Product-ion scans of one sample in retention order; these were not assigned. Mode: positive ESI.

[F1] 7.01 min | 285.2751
121.103  145
146.058  183
174.051  164
175.062  917
186.052  999
187.058  281
188.069  357
200.070  300
201.076  231
214.090  180

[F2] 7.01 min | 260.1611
133.048  24
134.057  23
146.057  60
147.070  90
159.059  30
162.055  28
175.062  290
188.069  42
202.073  24
260.164  999

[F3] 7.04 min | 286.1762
146.057  182
147.068  155
159.065  106
175.063  634
186.055  667
187.059  86
188.068  107
189.080  87
200.073  101
286.180  999

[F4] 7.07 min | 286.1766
146.061  167
147.065  81
174.051  97
175.061  504
176.065  102
186.054  530
188.069  291
189.069  133
201.068  72
286.179  999

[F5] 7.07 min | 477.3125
153.057  455
171.063  965
251.051  110
305.173  189
307.114  115
363.177  113
365.190  504
417.304  159
419.292  120
477.315  999

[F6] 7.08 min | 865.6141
96.942  101
171.062  216
177.114  101
286.175  87
365.196  123
413.255  149
477.317  340
478.321  171
576.419  87
865.625  999

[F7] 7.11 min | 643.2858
123.117  77
232.137  62
280.127  58
289.186  54
358.181  131
477.319  176
478.306  95
534.302  56
623.481  58
643.292  999

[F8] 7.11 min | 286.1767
146.060  102
147.066  242
172.072  80
174.057  133
175.061  692
186.055  459
187.057  87
188.071  268
200.069  129
286.177  999

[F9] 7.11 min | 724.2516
415.109  101
627.171  73
667.189  220
668.225  60
669.195  78
683.235  999
684.237  279
685.232  555
686.234  107
721.354  90

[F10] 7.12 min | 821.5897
288.195  84
297.094  76
311.294  71
325.062  74
413.266  165
461.354  71
507.267  84
510.344  140
653.582  76
821.598  999

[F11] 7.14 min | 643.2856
107.071  40
185.094  43
237.136  48
286.170  69
362.174  44
393.173  51
477.313  79
479.329  46
641.457  65
643.293  999

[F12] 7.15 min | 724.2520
333.026  74
359.042  57
369.071  67
433.123  64
667.196  123
669.195  57
683.235  999
684.238  331
685.230  365
686.232  120

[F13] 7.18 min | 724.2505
359.042  89
361.050  40
415.100  53
627.180  56
667.203  159
669.198  57
683.233  999
684.241  445
685.227  538
686.227  100

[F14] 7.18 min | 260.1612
146.053  70
147.067  264
148.073  67
175.062  835
176.060  139
185.087  44
186.057  69
188.070  247
258.151  80
260.164  999

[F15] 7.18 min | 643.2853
89.063  132
162.136  132
166.080  169
178.111  180
286.170  180
335.212  153
341.339  148
416.174  227
641.496  143
643.290  999

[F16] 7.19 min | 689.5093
228.114  39
260.163  65
287.152  40
428.342  39
549.481  37
644.302  41
645.297  45
685.462  35
686.948  41
689.515  999

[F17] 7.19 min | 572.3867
202.120  197
230.121  197
248.127  465
249.125  130
266.142  337
288.114  137
400.240  167
460.266  290
512.366  250
572.392  999

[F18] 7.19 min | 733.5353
184.070  183
200.093  70
205.046  75
260.165  359
288.197  98
338.378  70
343.214  70
436.121  67
731.484  129
733.540  999

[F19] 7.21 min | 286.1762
146.056  108
147.068  142
175.063  528
184.072  62
186.055  742
187.061  83
188.071  224
189.073  74
214.088  65
286.178  999

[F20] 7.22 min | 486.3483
205.193  80
262.104  194
310.048  74
374.231  203
377.190  103
419.340  68
448.494  88
483.380  111
484.362  71
486.354  999

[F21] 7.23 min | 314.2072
146.061  148
159.067  70
162.052  78
175.066  296
188.071  245
199.067  143
210.088  65
312.196  138
312.353  65
314.208  999

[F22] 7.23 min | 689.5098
131.034  118
149.146  125
175.112  133
191.055  118
229.011  133
259.140  129
260.162  129
276.156  133
345.308  118
689.517  999

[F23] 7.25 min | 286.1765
146.062  353
147.066  235
162.051  81
174.059  80
175.063  740
176.059  88
186.056  999
187.057  157
188.072  179
202.088  89

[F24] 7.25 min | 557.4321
102.124  708
111.112  624
195.121  500
234.191  521
302.153  687
331.276  521
554.371  708
554.571  791
554.910  521
555.390  999

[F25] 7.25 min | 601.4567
136.124  676
176.067  999
233.110  735
260.133  705
265.147  735
316.229  794
338.285  794
557.435  852
598.420  970
598.904  882

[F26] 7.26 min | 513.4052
163.145  561
172.123  616
208.135  479
260.168  424
287.186  506
299.136  424
322.357  452
510.354  479
510.519  479
511.306  999

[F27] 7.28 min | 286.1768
146.060  214
147.062  55
172.080  59
174.055  149
175.062  779
186.055  867
187.054  82
188.069  193
200.063  75
286.178  999

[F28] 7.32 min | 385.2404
102.013  155
118.974  144
160.994  556
273.119  999
274.120  144
275.118  60
358.965  51
382.352  72
383.350  42
385.244  406

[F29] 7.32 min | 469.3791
128.146  54
172.116  204
174.109  33
187.119  30
268.028  28
379.714  49
411.324  33
429.326  28
467.361  44
469.381  999

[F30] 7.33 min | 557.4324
193.201  79
200.066  66
272.197  66
328.079  79
385.224  69
404.244  71
521.753  94
554.375  69
555.397  142
557.435  999

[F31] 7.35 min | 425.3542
202.027  48
312.250  42
393.279  32
405.270  40
407.293  71
423.320  181
425.359  999

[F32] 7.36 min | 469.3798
107.084  49
116.056  49
172.115  246
174.033  59
286.025  79
287.043  44
312.092  46
349.345  49
426.285  49
469.386  999

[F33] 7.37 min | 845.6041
205.081  286
233.085  272
251.085  132
279.087  999
280.091  157
297.096  694
417.292  121
425.355  165
427.345  135
845.613  460

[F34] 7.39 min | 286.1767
147.063  69
159.064  73
174.055  113
175.062  606
176.067  76
186.054  808
187.061  150
188.068  213
189.073  52
286.178  999

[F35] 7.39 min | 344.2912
193.086  15
198.186  19
232.156  17
258.188  36
314.253  38
315.259  17
328.264  199
329.265  143
330.279  55
344.294  999

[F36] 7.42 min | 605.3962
207.067  148
225.077  718
226.075  146
299.140  143
433.254  222
493.278  207
545.383  506
546.369  161
603.450  181
605.401  999

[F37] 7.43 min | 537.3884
168.148  47
269.041  56
286.170  112
369.201  62
441.179  65
497.275  470
498.282  150
499.353  69
534.499  80
537.390  999

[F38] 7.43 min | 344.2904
91.059  66
230.150  62
240.227  55
244.156  55
259.180  55
314.247  108
328.268  185
329.261  86
342.246  86
344.292  999

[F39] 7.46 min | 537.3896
200.084  32
251.043  61
259.150  33
307.105  78
363.169  100
364.174  47
441.221  133
497.278  577
498.289  54
537.395  999

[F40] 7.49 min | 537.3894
195.139  20
236.979  18
270.194  15
288.180  19
297.880  17
369.201  37
441.229  16
497.278  78
506.752  17
537.394  999

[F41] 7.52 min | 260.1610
130.058  47
133.052  52
146.058  128
147.064  87
175.063  460
176.068  102
186.058  69
200.078  44
258.153  123
260.162  999

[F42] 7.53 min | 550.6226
83.086  98
244.173  177
245.163  90
298.341  93
307.107  114
488.311  93
497.276  294
547.400  82
548.425  90
550.624  999

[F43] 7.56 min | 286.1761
144.082  50
146.055  79
174.048  119
175.059  711
186.054  910
187.059  174
188.065  255
201.077  83
214.085  117
286.176  999

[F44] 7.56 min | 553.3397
87.036  78
185.076  83
278.171  97
298.338  170
497.276  818
498.277  300
515.298  95
550.623  999
551.362  170
551.623  409

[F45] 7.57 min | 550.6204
86.093  89
244.168  556
245.169  121
298.357  94
336.106  68
386.201  68
441.213  105
497.273  616
548.520  105
550.626  999

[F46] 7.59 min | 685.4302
95.086  22
239.096  37
286.180  28
289.197  22
429.089  26
439.213  23
441.206  31
544.371  24
648.426  24
685.433  999

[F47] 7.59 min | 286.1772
106.064  98
146.059  145
147.070  108
158.058  80
175.065  480
176.066  237
186.053  780
187.052  200
188.065  127
286.177  999

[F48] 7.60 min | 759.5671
158.962  169
165.079  131
262.138  150
272.197  234
304.193  142
423.201  192
448.330  146
535.322  254
647.437  165
759.577  999

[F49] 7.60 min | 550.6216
244.173  152
245.162  83
288.200  92
298.339  175
363.168  83
498.276  89
515.279  83
547.548  83
548.597  83
550.621  999

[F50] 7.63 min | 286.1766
104.045  157
146.055  194
147.069  160
172.069  86
175.062  663
176.066  160
186.053  533
187.058  201
190.078  86
286.179  999

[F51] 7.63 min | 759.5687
242.108  79
245.102  87
299.063  156
307.213  87
328.241  79
472.371  84
535.327  317
647.464  245
648.454  133
759.567  999

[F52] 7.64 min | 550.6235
142.937  85
284.157  87
298.347  124
313.163  192
493.394  85
497.279  116
509.410  79
539.948  110
548.508  90
550.621  999

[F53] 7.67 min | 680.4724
383.135  315
439.200  715
495.260  825
496.264  347
551.316  880
552.326  381
607.389  999
608.387  376
609.398  234
663.450  313

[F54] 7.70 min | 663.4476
383.137  204
384.137  114
439.200  320
440.194  124
495.260  999
496.263  185
551.321  640
552.326  201
607.382  343
608.385  92

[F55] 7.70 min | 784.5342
122.096  999
123.097  190
124.090  102
495.252  102
607.381  43
782.544  45

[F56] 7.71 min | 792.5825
129.102  761
130.159  999
131.158  104
552.326  46
569.460  41
611.364  48
685.425  53

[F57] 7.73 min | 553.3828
263.214  62
296.329  51
312.183  53
313.179  999
314.195  150
315.190  93
535.455  53
550.624  148
551.627  90

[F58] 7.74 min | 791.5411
124.091  84
129.100  999
130.102  212
130.159  839
131.161  68
134.101  66
229.116  50
367.371  68
496.272  89
609.403  52

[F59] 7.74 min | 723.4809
383.143  45
439.194  89
495.265  130
496.269  58
551.321  96
552.324  50
607.388  130
608.384  48
685.434  999
686.432  200

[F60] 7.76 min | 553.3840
300.348  114
313.179  999
314.192  193
315.180  90
550.623  173
551.333  55
551.624  181
553.382  185

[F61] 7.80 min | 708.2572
299.031  122
315.048  68
333.066  99
383.079  74
651.202  142
667.240  999
668.243  316
669.236  341
670.234  132
685.245  141

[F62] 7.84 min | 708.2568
383.090  121
400.117  87
416.110  81
461.061  173
651.213  189
667.240  999
668.249  366
669.237  445
670.236  110
687.241  84

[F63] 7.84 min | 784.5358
121.904  46
122.097  999
123.098  141
124.090  111
129.101  46
551.323  40
781.515  48

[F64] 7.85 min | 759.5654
94.063  178
100.111  101
181.050  94
254.086  94
299.062  127
463.275  94
535.336  148
536.334  131
647.446  295
759.575  999

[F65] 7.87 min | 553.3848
263.203  58
298.349  93
312.161  73
313.180  999
314.168  119
511.396  66
521.434  63
536.489  63
550.628  462
551.630  225

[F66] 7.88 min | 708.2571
255.112  122
333.034  188
417.127  130
495.260  174
651.197  100
667.237  999
668.244  206
669.235  555
670.226  156
685.247  262

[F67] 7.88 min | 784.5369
122.097  999
123.093  237
124.090  56
439.193  49
495.263  103
496.273  52
603.385  49
607.395  51
608.385  47

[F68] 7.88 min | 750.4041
251.087  99
269.102  100
288.190  91
667.242  80
685.443  133
709.383  999
710.387  506
711.375  415
712.396  95
748.521  121

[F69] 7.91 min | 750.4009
118.084  46
251.095  54
523.227  49
685.424  69
693.347  110
694.351  45
709.380  999
710.387  408
711.383  282
747.494  44

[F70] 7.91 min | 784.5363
122.097  999
123.098  197
124.090  101
187.111  77
327.066  53
454.807  53
471.501  51
495.261  73
496.402  62
607.381  94

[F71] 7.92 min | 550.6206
263.199  88
298.354  76
313.182  231
460.260  73
481.393  102
506.422  58
548.507  44
550.626  999

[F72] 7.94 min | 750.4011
685.441  51
693.346  42
694.342  41
695.359  44
709.379  999
710.387  350
711.378  494
712.387  113

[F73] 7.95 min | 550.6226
233.148  70
298.342  174
313.183  231
379.157  82
456.343  104
460.930  79
503.742  73
507.345  67
548.500  119
550.624  999

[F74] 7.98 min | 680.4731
383.154  211
439.204  584
495.263  797
496.265  172
551.327  999
552.329  430
607.386  862
608.394  239
663.452  282
664.454  224

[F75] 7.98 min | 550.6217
186.136  58
247.233  49
277.089  56
298.348  62
313.175  105
320.139  53
403.233  60
417.371  47
454.547  62
550.623  999

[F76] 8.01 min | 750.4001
693.360  76
709.379  999
710.386  417
711.380  325
712.379  155

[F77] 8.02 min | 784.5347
122.096  999
123.092  147
124.087  102
261.165  51
294.085  54
438.426  82
439.201  87
504.328  49
508.589  60
664.455  63

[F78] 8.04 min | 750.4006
693.350  133
694.354  43
709.379  999
710.383  479
711.379  411
712.378  164

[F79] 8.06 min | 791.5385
124.087  69
129.101  699
130.160  999
185.154  84
187.106  81
260.161  76
288.200  61
575.423  61
685.449  86
709.373  137

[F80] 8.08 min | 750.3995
693.352  97
709.378  999
710.387  200
711.378  409
712.382  113

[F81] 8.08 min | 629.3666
334.275  64
359.027  82
384.151  61
494.402  58
587.429  50
629.375  999

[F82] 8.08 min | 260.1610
134.050  164
147.064  418
148.066  237
158.048  205
175.066  999
176.058  205
186.070  459
188.063  762
189.069  246
258.146  262

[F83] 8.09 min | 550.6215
102.130  71
296.331  76
299.356  100
313.187  58
329.317  66
509.381  84
525.358  82
547.561  60
548.623  84
550.629  999

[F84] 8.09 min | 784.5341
108.076  62
118.084  75
122.097  999
123.093  106
313.187  68
439.205  71
453.801  60
495.253  75
552.336  75
607.398  128

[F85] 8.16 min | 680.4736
439.204  271
440.207  129
495.267  547
496.269  192
551.322  999
567.303  123
607.388  394
608.382  183
609.394  142
663.448  134

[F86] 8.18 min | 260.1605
146.056  375
147.064  130
175.060  259
176.070  78
186.064  112
187.051  50
188.060  112
189.072  69
202.064  47
260.163  999

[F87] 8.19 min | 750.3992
253.061  85
286.171  63
693.351  131
694.348  129
709.383  999
710.385  387
711.381  321
712.386  184
747.571  115
748.566  101

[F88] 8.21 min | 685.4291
213.186  24
269.263  32
419.237  21
441.209  19
497.277  21
521.465  19
531.454  19
552.345  20
619.527  20
685.439  999

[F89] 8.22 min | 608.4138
160.050  805
277.122  902
419.263  774
469.359  774
476.331  741
521.378  999
522.412  741
565.410  870
587.461  774
606.402  741

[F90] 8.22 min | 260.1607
147.067  323
148.074  138
160.066  110
175.064  999
176.076  87
186.086  114
188.062  106
214.118  102
228.154  138
244.107  90

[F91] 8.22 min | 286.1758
147.069  79
158.051  73
175.061  362
176.073  66
186.056  404
200.070  68
201.078  77
214.080  95
284.324  62
286.179  999

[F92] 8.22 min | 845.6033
207.105  148
235.093  140
258.149  332
260.167  999
261.166  132
279.091  545
297.101  433
604.437  119
734.473  148
845.612  797

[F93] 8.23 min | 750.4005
161.100  73
288.198  102
331.177  78
694.350  109
709.386  999
710.394  397
711.386  548
712.390  165
747.567  293
748.581  76

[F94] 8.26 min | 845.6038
234.084  100
235.099  153
258.149  170
260.164  999
261.083  114
261.168  176
279.089  278
297.094  181
674.472  96
845.611  477

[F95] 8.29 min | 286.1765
147.066  115
159.069  56
175.062  335
176.072  104
177.073  53
186.057  489
187.062  49
188.068  233
198.088  62
286.180  999

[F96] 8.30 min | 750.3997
129.107  98
286.188  163
685.428  138
693.337  147
695.333  122
709.378  999
710.388  426
711.377  532
747.564  160
748.558  100

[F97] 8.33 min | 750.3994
167.158  119
209.073  105
286.183  99
287.185  119
709.382  999
709.777  105
710.381  577
711.382  369
712.369  188
747.564  129

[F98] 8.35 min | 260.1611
130.058  64
146.060  108
147.068  164
175.064  386
176.048  77
186.052  71
188.073  210
189.078  160
202.073  67
260.165  999

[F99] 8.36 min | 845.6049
233.080  401
235.096  338
260.162  578
261.076  223
279.091  498
297.093  427
561.352  175
673.458  243
733.474  275
845.612  999

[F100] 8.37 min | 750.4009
286.178  72
288.191  102
317.040  83
490.413  74
693.368  85
709.383  999
710.379  374
711.378  353
712.383  125
747.579  123

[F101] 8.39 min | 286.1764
146.061  220
159.068  124
175.063  873
186.053  531
187.055  130
188.070  270
189.073  148
200.073  142
202.092  130
286.180  999

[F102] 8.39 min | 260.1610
93.059  94
147.067  230
162.055  75
175.063  694
186.051  73
187.068  60
188.067  99
214.136  60
258.148  177
260.164  999

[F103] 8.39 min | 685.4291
157.007  101
183.148  97
286.192  93
291.174  101
311.295  255
314.203  104
327.054  90
575.425  90
615.487  93
685.433  999

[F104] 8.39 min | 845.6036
207.098  192
260.165  361
261.073  158
261.165  227
279.088  673
297.093  629
561.339  188
673.478  190
674.467  163
845.607  999

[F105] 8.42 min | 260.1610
130.063  199
146.062  180
147.068  537
173.069  143
175.060  999
186.057  308
188.070  116
189.079  323
228.173  124
258.150  139

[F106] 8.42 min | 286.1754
146.060  205
147.070  99
175.060  441
184.081  141
186.055  690
188.072  258
189.077  187
202.082  219
242.159  102
286.178  999

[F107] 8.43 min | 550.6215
208.944  214
227.086  349
298.344  999
299.341  547
304.117  262
507.412  365
509.361  301
511.402  254
531.394  254
548.591  254

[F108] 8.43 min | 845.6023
189.094  211
233.084  279
235.092  214
260.163  369
279.087  554
297.094  293
673.465  386
785.570  200
842.664  186
845.607  999

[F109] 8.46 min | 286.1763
147.067  125
159.067  116
168.074  97
174.053  166
175.061  842
176.062  99
186.054  789
188.067  150
284.332  142
286.179  999

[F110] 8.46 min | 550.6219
187.155  36
298.350  107
299.344  42
509.371  37
511.401  41
512.262  39
547.405  37
548.471  48
548.607  37
550.627  999

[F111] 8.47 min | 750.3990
207.216  113
251.067  116
260.167  247
269.272  113
653.352  120
693.321  189
709.379  999
710.383  658
711.387  716
748.582  153

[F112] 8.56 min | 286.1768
117.055  137
146.060  280
162.055  143
174.059  188
175.061  594
186.056  999
199.067  183
200.066  183
204.846  183
211.133  143

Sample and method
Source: Pseudomonas aeruginosa
Acquired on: microTOF LC
Preparation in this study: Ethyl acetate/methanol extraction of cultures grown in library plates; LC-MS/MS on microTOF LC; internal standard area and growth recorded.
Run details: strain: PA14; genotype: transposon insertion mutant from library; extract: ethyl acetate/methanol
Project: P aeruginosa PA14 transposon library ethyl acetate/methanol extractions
